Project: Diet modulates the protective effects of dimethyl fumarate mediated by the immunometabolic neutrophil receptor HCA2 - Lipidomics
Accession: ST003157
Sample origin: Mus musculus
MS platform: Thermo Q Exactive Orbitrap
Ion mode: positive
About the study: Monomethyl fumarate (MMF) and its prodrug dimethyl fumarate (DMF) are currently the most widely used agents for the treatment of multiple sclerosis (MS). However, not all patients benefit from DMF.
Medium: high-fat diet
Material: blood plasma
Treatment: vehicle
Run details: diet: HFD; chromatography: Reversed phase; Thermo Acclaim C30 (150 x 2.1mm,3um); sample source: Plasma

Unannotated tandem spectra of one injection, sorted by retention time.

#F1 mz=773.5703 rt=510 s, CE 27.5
m/z = 60.082 86.097 91.951 177.889 184.074 185.077 186.078 315.753 454.336 454.883 515.669
abundance = 2 4 10 3 100 29 21 3 3 3 3

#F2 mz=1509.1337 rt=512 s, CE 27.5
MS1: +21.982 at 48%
m/z = 104.107 125.000 184.074 198.089 806.575
abundance = 1 3 100 2 2

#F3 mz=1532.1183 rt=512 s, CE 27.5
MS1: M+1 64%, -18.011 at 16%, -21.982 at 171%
m/z = 146.982 198.090 542.492 543.495 645.487 646.491 666.485 667.490 725.557 726.562 769.483 770.482 828.557 829.564
abundance = 37 7 100 50 54 35 83 43 24 16 19 16 13 11

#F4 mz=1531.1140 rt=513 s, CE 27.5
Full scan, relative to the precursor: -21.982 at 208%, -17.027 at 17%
m/z = 146.982 184.073 198.090 542.407 542.492 561.537 623.500 645.487 666.486 666.590 725.558 769.479 828.551 1469.144
abundance = 26 2 6 3 100 2 8 64 86 2 27 23 14 2

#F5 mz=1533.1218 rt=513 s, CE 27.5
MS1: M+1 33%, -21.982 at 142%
m/z = 146.982 184.074 542.492 543.495 544.499 645.487 646.490 647.495 666.484 667.489 668.495 725.559 726.562 769.478
abundance = 42 23 100 86 19 46 43 20 78 62 22 22 23 18

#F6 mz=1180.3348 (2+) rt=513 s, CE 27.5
m/z = 542.493 543.496 577.567 623.511 645.487 646.492 666.486 667.489 701.563 725.561 769.480 770.485 828.551 829.559
abundance = 79 15 11 10 100 34 77 25 10 35 54 20 47 17

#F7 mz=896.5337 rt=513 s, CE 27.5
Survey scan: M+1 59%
m/z = 86.097 91.948 91.954 146.982 170.061 273.748 338.263 548.933 623.510 645.487 769.480 783.167 828.555
abundance = 28 7 12 44 2 3 3 3 14 100 30 3 13

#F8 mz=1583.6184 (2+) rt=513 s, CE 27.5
m/z = 542.494 543.497 645.486 646.486 666.485 667.491 701.562 725.564 726.570 769.481 770.486 828.556 829.560 2021.381
abundance = 66 22 100 39 78 20 12 50 15 69 31 73 28 13

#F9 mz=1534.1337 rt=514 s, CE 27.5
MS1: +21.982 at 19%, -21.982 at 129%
m/z = 146.982 184.074 542.492 543.496 544.497 545.444 645.488 646.492 647.492 666.486 667.487 725.555 728.523 769.474
abundance = 76 100 67 72 18 16 78 19 34 46 55 25 17 25

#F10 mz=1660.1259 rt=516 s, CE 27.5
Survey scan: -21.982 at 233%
m/z = 146.982 623.503 645.487 646.492 671.503 672.507 769.481 770.483 795.491 796.503 828.554 829.555 854.570 855.565
abundance = 47 13 94 52 100 54 36 23 28 16 21 15 22 15

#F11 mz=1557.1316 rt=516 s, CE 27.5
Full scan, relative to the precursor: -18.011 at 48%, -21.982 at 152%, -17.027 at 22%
m/z = 146.982 184.074 542.493 543.495 577.568 666.485 667.488 671.507 672.505 701.561 725.564 795.496 796.495 854.574
abundance = 22 18 100 51 36 82 51 44 33 25 23 16 15 17

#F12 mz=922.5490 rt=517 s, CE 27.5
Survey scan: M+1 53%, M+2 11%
m/z = 86.097 89.061 91.950 91.955 100.895 146.982 184.074 649.521 657.637 671.503 795.496 854.563
abundance = 24 3 11 6 3 39 3 9 4 100 24 13

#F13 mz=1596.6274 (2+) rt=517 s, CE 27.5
m/z = 542.493 577.565 645.487 646.492 666.485 671.507 701.563 725.562 760.627 769.474 770.481 795.496 828.558 854.568
abundance = 43 46 100 42 71 65 70 69 42 52 47 39 54 38

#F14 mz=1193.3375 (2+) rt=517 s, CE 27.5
m/z = 542.493 577.567 645.488 666.486 667.490 671.498 672.511 701.558 725.556 760.638 769.478 795.500 828.555 854.572
abundance = 88 40 79 100 23 58 25 40 56 19 38 38 24 35

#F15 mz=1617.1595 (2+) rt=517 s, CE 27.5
m/z = 231.167 245.697 259.056 469.540 542.494 577.569 645.486 671.506 701.558 725.563 795.497 828.560 1262.769 2191.651
abundance = 31 33 28 31 62 75 100 64 62 58 47 61 37 49

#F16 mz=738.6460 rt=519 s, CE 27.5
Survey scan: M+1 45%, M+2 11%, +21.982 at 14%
m/z = 86.097 104.107 125.000 184.074
abundance = 3 1 1 100

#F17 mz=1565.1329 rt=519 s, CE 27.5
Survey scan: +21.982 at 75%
m/z = 146.982 184.074 185.077 198.089 391.814 542.491 576.563 577.563 645.488 671.512 700.547 701.558 1070.122 1473.725
abundance = 5 100 6 3 3 4 4 8 5 4 5 5 4 4

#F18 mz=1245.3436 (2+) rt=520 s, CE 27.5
m/z = 577.567 578.567 645.486 646.491 671.504 672.506 701.560 702.560 760.636 769.486 770.484 795.498 828.558 854.566
abundance = 73 45 100 68 96 65 73 45 30 65 34 44 44 33

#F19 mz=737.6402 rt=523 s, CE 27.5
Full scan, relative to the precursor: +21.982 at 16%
m/z = 60.081 86.097 104.107 125.000 184.074
abundance = 1 4 1 1 100

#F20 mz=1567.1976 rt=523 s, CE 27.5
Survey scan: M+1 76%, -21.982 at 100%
m/z = 146.982 184.074 185.077 186.078 198.089 577.564 578.570 621.488 645.486 646.493 701.559 702.562 760.630 1336.736
abundance = 10 100 16 5 5 19 10 5 9 5 15 12 5 4

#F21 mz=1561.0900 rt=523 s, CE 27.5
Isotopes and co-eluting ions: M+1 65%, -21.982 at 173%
m/z = 146.982 184.074 394.048 571.466 621.486 622.490 645.486 646.499 745.484 754.543 761.261 769.475 792.980 986.127
abundance = 59 100 17 33 38 21 42 37 19 25 18 22 18 20

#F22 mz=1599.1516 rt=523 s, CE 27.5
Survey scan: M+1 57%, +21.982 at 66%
m/z = 146.982 184.074 577.567 621.485 622.493 645.483 671.499 701.559 745.479 746.489 804.546 906.194 1159.828 1249.137
abundance = 38 100 23 81 26 16 17 34 17 18 23 13 14 14

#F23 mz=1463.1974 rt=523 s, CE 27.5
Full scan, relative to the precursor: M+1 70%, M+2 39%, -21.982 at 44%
m/z = 146.982 184.074 230.839 250.127 542.490 577.573 701.552 725.547 751.867 1150.435 1269.214 1404.642
abundance = 37 100 24 27 41 42 46 34 25 28 27 34

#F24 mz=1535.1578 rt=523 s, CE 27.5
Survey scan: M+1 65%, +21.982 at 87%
m/z = 146.982 168.914 184.074 198.091 278.054 542.496 569.519 621.484 622.485 673.641 693.506 929.595 1262.476 1478.021
abundance = 14 7 100 8 7 8 8 10 9 7 9 7 8 10

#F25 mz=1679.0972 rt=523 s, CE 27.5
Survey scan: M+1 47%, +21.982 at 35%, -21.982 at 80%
m/z = 146.982 184.074 423.258 581.003 618.717 621.487 622.495 671.505 672.504 766.953 804.548 805.560 902.154 927.554
abundance = 37 49 30 27 33 100 36 41 30 29 29 37 37 31

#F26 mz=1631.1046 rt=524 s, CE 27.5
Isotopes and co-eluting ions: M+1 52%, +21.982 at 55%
m/z = 146.982 184.074 257.498 283.151 285.556 405.019 621.491 622.495 745.479 1140.377
abundance = 54 100 18 22 17 21 79 53 26 28

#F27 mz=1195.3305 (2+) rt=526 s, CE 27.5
m/z = 198.089 313.275 489.240 599.504 600.512 621.487 622.491 623.493 745.480 746.483 804.555 805.557 1560.853 2170.995
abundance = 3 4 4 8 2 100 26 1 45 14 42 13 1 1

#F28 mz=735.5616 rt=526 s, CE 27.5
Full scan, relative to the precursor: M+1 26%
m/z = 86.097 87.100 91.950 125.001 149.827 155.930 175.121 184.074 185.077 186.078 187.081 454.024 494.975
abundance = 6 2 4 2 1 1 1 100 36 30 4 1 1

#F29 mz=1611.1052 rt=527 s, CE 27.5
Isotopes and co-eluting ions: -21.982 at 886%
m/z = 117.469 141.163 146.982 160.832 184.074 249.949 258.073 275.581 573.452 621.494 645.487 646.492 726.592 1464.977
abundance = 18 18 25 19 100 24 26 24 28 73 34 38 29 37

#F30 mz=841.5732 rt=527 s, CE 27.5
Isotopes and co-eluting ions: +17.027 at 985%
m/z = 91.953 184.073 295.711 308.065 350.411 492.872 714.291 751.181
abundance = 100 16 14 13 13 14 17 17

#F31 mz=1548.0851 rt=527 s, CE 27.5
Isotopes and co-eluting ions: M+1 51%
m/z = 125.000 146.982 184.074 184.098 185.078 186.078 265.515 276.778 309.585 382.450 398.383 621.489 745.477 783.572
abundance = 3 1 100 2 9 2 1 1 1 1 1 2 2 3

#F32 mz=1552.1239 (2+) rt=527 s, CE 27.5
m/z = 231.257 240.196 247.833 268.559 334.424 453.562 621.487 622.488 745.483 752.422 770.578 782.581 1252.022 2418.375
abundance = 26 25 31 30 31 36 100 42 46 40 58 72 51 46

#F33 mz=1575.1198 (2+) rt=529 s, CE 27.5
m/z = 313.275 478.330 526.332 599.506 621.488 622.490 745.480 746.483 782.572 783.574 804.553 805.556 1564.130 1565.126
abundance = 4 9 12 10 100 40 57 24 30 14 70 34 5 5

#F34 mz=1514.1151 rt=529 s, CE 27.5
m/z = 125.000 184.074 185.078 198.090 733.553
abundance = 3 100 6 1 1

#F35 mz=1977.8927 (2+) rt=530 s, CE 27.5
m/z = 313.274 489.238 599.506 621.487 622.491 623.493 745.481 746.485 796.592 804.554 805.558 806.559 1586.111 1587.109
abundance = 3 3 7 100 27 3 60 18 3 90 28 2 5 3

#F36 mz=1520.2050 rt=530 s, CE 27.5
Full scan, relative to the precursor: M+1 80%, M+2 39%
m/z = 108.153 125.001 157.597 184.074 186.510 193.684 306.924 508.090 508.156 605.134
abundance = 2 3 2 100 2 2 2 3 3 3

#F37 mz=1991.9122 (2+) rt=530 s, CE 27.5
m/z = 621.488 622.491 623.496 647.502 648.507 745.480 746.486 771.498 782.576 804.552 805.559 806.562 830.577 831.575
abundance = 100 54 12 22 10 62 33 13 6 72 47 12 12 15

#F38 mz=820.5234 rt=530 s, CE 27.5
m/z = 60.081 86.097 91.953 125.000 162.956 184.074
abundance = 1 7 5 2 6 100

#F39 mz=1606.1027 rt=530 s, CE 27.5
m/z = 129.435 129.721 184.074 221.382 231.725 246.244 295.570 515.302 526.328
abundance = 3 3 100 4 3 3 4 5 5

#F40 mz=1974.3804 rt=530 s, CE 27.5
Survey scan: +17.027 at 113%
m/z = 184.074 198.090 478.328 526.326 629.210 688.271 694.423 761.451 801.550 802.047 820.526 1124.754 1192.834 1811.046
abundance = 100 27 56 46 15 16 15 15 12 19 17 17 17 14

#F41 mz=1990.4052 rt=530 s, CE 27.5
m/z = 146.982 184.073 188.411 198.089 243.255 279.862 599.509 621.488 622.493 647.503 745.479 804.555 805.547 830.574
abundance = 14 17 4 8 4 4 8 100 19 17 39 34 9 10

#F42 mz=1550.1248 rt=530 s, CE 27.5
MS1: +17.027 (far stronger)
m/z = 125.000 158.233 173.657 182.990 184.074 185.077 215.440 254.993 297.159 384.306 414.236 513.708 745.481 927.600
abundance = 4 2 2 2 100 3 2 3 2 3 2 3 3 3

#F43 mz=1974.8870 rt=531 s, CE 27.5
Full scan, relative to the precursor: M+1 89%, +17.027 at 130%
m/z = 184.074 198.090 478.270 478.330 526.333 599.511 605.449 801.553 820.517 1028.828 1124.764 1192.827 1242.117 1677.977
abundance = 100 41 11 57 52 11 11 30 18 12 15 16 11 12

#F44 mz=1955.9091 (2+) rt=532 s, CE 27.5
m/z = 478.335 496.342 621.489 622.493 745.484 782.572 783.575 784.583 796.586 804.560 805.555 1564.138 1565.141 2839.561
abundance = 2 2 6 4 5 100 33 3 4 6 3 15 11 2

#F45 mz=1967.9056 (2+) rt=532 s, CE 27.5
m/z = 599.507 621.487 622.491 623.495 745.481 746.484 747.481 782.572 783.573 796.589 804.554 805.557 806.562 1587.123
abundance = 7 100 47 12 69 41 9 59 24 6 93 51 15 6

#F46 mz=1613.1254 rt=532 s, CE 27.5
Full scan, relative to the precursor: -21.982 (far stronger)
m/z = 146.982 184.074 198.089 621.488 622.491 647.504 648.508 745.476 746.484 771.498 804.553 805.560 830.567 831.580
abundance = 52 29 11 100 41 92 57 33 13 25 27 13 13 16

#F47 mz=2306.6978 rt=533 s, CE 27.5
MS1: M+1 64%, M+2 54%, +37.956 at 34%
m/z = 184.074 185.078 198.089 240.831 280.505 309.508 322.385 378.097 782.576 783.574 1237.191
abundance = 100 2 3 1 1 1 2 1 10 2 2

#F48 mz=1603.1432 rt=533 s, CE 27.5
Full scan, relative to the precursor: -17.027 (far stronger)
m/z = 124.999 139.199 146.982 184.074 185.077 235.330 258.443 389.586 483.317 621.492 622.497 634.489 1249.822
abundance = 3 3 4 100 9 3 4 4 5 8 6 6 6

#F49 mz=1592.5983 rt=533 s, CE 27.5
m/z = 125.000 184.074 185.077 186.078 198.090 783.574 809.589
abundance = 3 100 11 2 2 1 1

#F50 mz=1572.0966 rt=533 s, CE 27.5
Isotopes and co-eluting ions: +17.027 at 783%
m/z = 125.000 143.987 146.982 156.863 184.074 219.633 237.121 250.619 269.755 405.259 647.509 771.506 1393.605
abundance = 4 2 4 2 100 2 2 2 2 2 8 3 3

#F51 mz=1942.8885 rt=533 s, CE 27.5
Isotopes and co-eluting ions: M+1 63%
m/z = 184.074 185.077 299.492 399.602 512.619 514.809 597.557 668.666 681.787 686.053 1277.411 1285.378 1875.158 1883.883
abundance = 100 7 5 5 7 7 6 7 7 7 7 7 9 8

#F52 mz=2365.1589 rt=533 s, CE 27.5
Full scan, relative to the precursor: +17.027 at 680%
m/z = 184.074 185.077 198.089 406.149 451.812 478.810 499.003 586.983 621.489 745.478 770.439 782.579 804.554 1728.129
abundance = 100 6 3 3 3 3 3 4 11 7 4 9 9 4

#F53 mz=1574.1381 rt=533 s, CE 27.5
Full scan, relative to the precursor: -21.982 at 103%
m/z = 109.643 117.019 119.231 125.000 152.325 154.166 184.074 185.077 229.105 621.490
abundance = 1 2 2 4 2 2 100 5 2 6

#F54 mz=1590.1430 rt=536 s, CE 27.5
m/z = 125.000 184.074 198.090 782.573 808.588
abundance = 3 100 2 2 2

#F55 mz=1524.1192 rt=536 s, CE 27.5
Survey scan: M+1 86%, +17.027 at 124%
m/z = 125.000 184.074 782.568
abundance = 4 100 3

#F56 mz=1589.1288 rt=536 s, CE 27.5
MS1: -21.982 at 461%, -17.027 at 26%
m/z = 125.000 146.982 184.074 185.078 198.090 526.331 621.488 622.491 623.495 647.505 745.483 746.481 782.572 804.553
abundance = 3 5 100 3 3 2 12 8 2 4 5 3 2 4

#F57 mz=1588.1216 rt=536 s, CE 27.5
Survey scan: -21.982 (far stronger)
m/z = 146.982 184.074 198.089 526.333 621.487 622.491 623.492 647.502 745.483 746.486 747.486 804.553 805.556 806.571
abundance = 17 100 5 4 35 31 9 7 13 12 4 9 9 4

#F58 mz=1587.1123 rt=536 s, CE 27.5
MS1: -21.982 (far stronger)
m/z = 146.982 184.074 198.089 313.275 489.239 508.006 599.505 600.512 621.487 622.491 745.480 746.486 804.554 805.560
abundance = 29 22 6 6 3 3 8 5 100 61 34 20 24 18

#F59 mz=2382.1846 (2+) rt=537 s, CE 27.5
m/z = 599.507 621.487 622.490 647.500 648.506 745.481 746.487 771.499 782.579 804.554 805.559 830.567 831.577 1586.106
abundance = 6 89 24 26 8 68 18 16 6 100 34 26 8 8

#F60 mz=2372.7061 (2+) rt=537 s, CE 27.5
m/z = 621.488 622.492 647.503 745.482 746.488 771.501 782.571 783.573 804.552 805.555 806.563 808.585 830.566 1590.171
abundance = 51 30 24 39 19 15 100 27 49 38 19 45 21 18

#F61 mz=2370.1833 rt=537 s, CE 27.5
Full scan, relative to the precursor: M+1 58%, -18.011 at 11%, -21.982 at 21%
m/z = 184.074 198.089 597.491 599.510 621.487 622.491 623.495 647.506 745.482 746.480 771.498 804.554 805.557 830.575
abundance = 67 12 6 9 100 40 7 23 44 18 10 47 15 6

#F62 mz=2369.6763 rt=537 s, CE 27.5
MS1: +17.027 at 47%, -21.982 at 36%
m/z = 184.074 198.089 599.503 621.487 622.491 623.491 647.503 745.481 746.485 747.482 771.499 804.554 805.554 830.567
abundance = 62 10 7 100 38 7 17 45 17 6 8 49 19 7

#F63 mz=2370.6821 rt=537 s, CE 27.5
m/z = 184.074 198.089 597.492 599.507 621.487 622.492 647.502 648.509 745.480 746.485 771.495 804.554 805.558 830.572
abundance = 100 16 10 11 99 54 27 9 49 22 12 51 30 12

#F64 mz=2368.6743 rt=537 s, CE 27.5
m/z = 184.074 198.089 599.510 621.487 622.494 647.505 648.509 745.481 746.479 777.566 804.558 830.565 1368.729 2050.518
abundance = 100 13 9 99 22 10 8 63 7 7 43 9 7 8

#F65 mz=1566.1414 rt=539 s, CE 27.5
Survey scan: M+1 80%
m/z = 125.000 184.074 185.078 198.090 758.572 808.589
abundance = 3 100 2 1 2 2

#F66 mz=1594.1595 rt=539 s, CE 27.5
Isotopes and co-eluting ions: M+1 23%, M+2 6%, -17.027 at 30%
m/z = 125.000 184.074 185.078 186.079 198.090 783.582 784.587
abundance = 3 100 19 8 2 1 1

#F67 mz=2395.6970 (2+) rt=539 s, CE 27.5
m/z = 597.490 621.489 622.491 647.504 648.507 721.480 745.479 746.485 771.495 780.557 804.555 805.561 830.570 831.581
abundance = 25 77 22 100 31 22 59 27 65 39 84 24 92 27

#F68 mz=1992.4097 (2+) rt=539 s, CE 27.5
m/z = 597.488 621.486 622.490 647.504 648.508 721.484 745.479 746.488 771.495 780.552 804.554 805.555 830.569 831.573
abundance = 42 74 26 100 36 25 41 20 55 45 56 35 88 29

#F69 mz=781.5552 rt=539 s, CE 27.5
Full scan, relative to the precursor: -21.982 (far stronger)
m/z = 71.086 81.070 83.086 86.097 87.100 91.949 95.086 146.982 147.986 184.074 576.509 597.489 598.491 722.485
abundance = 3 3 3 37 3 6 3 100 5 90 18 6 42 9

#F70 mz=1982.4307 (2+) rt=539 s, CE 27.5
m/z = 597.484 621.488 647.503 648.508 721.484 758.575 771.497 780.554 781.557 782.567 805.561 808.586 830.573 831.571
abundance = 54 45 93 66 45 33 57 69 51 60 33 78 100 60

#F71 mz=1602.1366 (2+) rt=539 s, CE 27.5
m/z = 508.159 597.491 621.487 622.493 647.503 648.504 771.495 772.491 780.570 782.578 830.576 831.576 1103.344 3169.940
abundance = 39 26 64 35 100 65 57 36 47 39 82 35 26 32

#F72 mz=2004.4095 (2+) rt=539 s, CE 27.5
m/z = 621.489 647.500 745.485 771.504 780.554 804.555 830.572 831.566 1373.463 1845.589 2147.475 2251.728 3052.945 3679.167
abundance = 66 100 35 78 36 54 92 29 29 27 25 27 28 30

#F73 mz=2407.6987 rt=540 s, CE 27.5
m/z = 178.013 184.074 304.234 405.481 621.489 647.505 745.480 1050.333
abundance = 33 62 37 43 45 100 50 42

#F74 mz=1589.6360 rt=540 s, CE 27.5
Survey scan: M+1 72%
m/z = 125.000 146.982 184.074 575.504 597.493 598.495 647.505 648.503 722.486 771.505 772.503 780.550 781.564 830.566
abundance = 3 12 100 4 9 7 12 11 4 7 5 4 4 3

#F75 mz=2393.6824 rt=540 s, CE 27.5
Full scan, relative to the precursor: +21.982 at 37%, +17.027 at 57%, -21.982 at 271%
m/z = 184.074 236.254 239.600 597.478
abundance = 100 26 23 36

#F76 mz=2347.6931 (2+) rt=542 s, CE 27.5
m/z = 575.507 597.488 598.493 647.499 648.509 721.481 722.485 771.500 772.499 780.556 781.558 782.563 830.570 831.579
abundance = 16 60 26 52 16 52 19 31 15 100 50 15 51 23

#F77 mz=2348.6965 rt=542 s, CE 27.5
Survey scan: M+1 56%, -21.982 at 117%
m/z = 184.074 198.089 597.489 598.492 599.493 647.498 648.507 721.484 771.496 772.497 780.563 781.566 782.568 830.573
abundance = 100 13 18 15 7 20 17 16 7 9 21 11 6 9

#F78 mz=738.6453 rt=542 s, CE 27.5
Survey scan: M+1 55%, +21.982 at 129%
m/z = 60.081 86.097 91.947 91.953 104.108 125.000 139.045 174.981 184.074 463.439 582.653
abundance = 2 4 2 12 2 1 1 1 100 1 1

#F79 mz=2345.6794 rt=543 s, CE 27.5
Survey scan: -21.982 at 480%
m/z = 164.981 181.575 184.074 198.089 218.909 239.481 547.579 575.516 597.490 598.330 647.506 780.563 2248.697
abundance = 14 13 100 16 16 15 22 20 51 22 28 30 28

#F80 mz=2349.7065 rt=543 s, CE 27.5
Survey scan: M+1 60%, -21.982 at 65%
m/z = 162.689 184.074 185.077 198.089 333.184 576.525 597.489 598.490 648.512 722.475 780.558 781.566 1095.375 1238.586
abundance = 3 100 6 3 4 5 9 6 6 5 8 5 5 5

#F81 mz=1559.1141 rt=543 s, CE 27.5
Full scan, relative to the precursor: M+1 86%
m/z = 125.000 145.236 146.626 174.337 184.074 185.077 230.728 256.501 256.869 469.317 508.040
abundance = 3 2 2 2 100 5 3 2 3 3 5

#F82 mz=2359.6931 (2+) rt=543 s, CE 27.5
m/z = 374.516 487.967 583.468 587.165 588.330 625.846 721.482 780.557 2157.596 3633.551
abundance = 51 58 54 60 62 51 82 100 86 86

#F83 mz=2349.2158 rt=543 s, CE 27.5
m/z = 184.074 198.090 597.490 598.488 647.511 648.508 719.654 721.483 722.482 780.565 781.560 830.576 1415.248 1787.545
abundance = 100 9 15 10 9 13 6 10 8 12 9 8 6 7

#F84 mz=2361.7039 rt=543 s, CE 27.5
m/z = 184.074 220.879 226.506 499.212 650.321 718.342
abundance = 100 24 25 44 37 35

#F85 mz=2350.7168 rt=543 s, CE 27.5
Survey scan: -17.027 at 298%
m/z = 177.363 184.074 185.077 198.091 333.597 1865.615
abundance = 4 100 9 5 6 8

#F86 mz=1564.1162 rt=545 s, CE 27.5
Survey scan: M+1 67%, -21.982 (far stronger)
m/z = 146.983 184.074 185.078 198.090 575.505 597.488 598.493 623.504 647.507 721.477 722.483 780.553 781.557 806.580
abundance = 9 100 2 2 3 8 3 3 3 5 2 5 2 2

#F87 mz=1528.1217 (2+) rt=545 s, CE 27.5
m/z = 478.331 502.330 575.506 576.510 597.488 598.491 721.481 722.482 758.571 759.577 780.554 781.556 1149.341 1528.120
abundance = 13 26 25 7 93 34 76 28 43 24 100 50 8 13

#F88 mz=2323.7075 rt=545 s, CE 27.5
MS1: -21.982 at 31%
m/z = 184.074 198.089 575.504 597.487 598.490 599.502 623.505 647.510 721.481 722.482 758.569 780.552 781.558 782.562
abundance = 100 8 12 33 18 5 5 8 19 11 10 18 17 6

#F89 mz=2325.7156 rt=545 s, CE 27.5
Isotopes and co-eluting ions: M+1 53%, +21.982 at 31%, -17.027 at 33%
m/z = 184.074 185.077 198.089 575.509 597.489 752.896 758.573 759.580 769.555 781.554 808.593 809.593 1037.861 1409.243
abundance = 100 5 3 2 2 1 6 3 1 2 2 2 1 1

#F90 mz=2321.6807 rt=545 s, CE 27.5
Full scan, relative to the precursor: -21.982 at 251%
m/z = 184.074 198.090 575.507 576.515 597.488 598.492 621.493 647.503 648.504 721.479 722.488 780.553 781.558 830.568
abundance = 72 17 25 10 100 29 9 28 9 72 17 93 32 12

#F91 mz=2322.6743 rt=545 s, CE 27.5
m/z = 184.074 198.090 575.507 597.487 598.489 623.506 647.500 721.479 722.486 771.497 780.553 781.556 804.568 830.570
abundance = 74 22 23 100 41 9 22 55 27 12 75 36 8 12
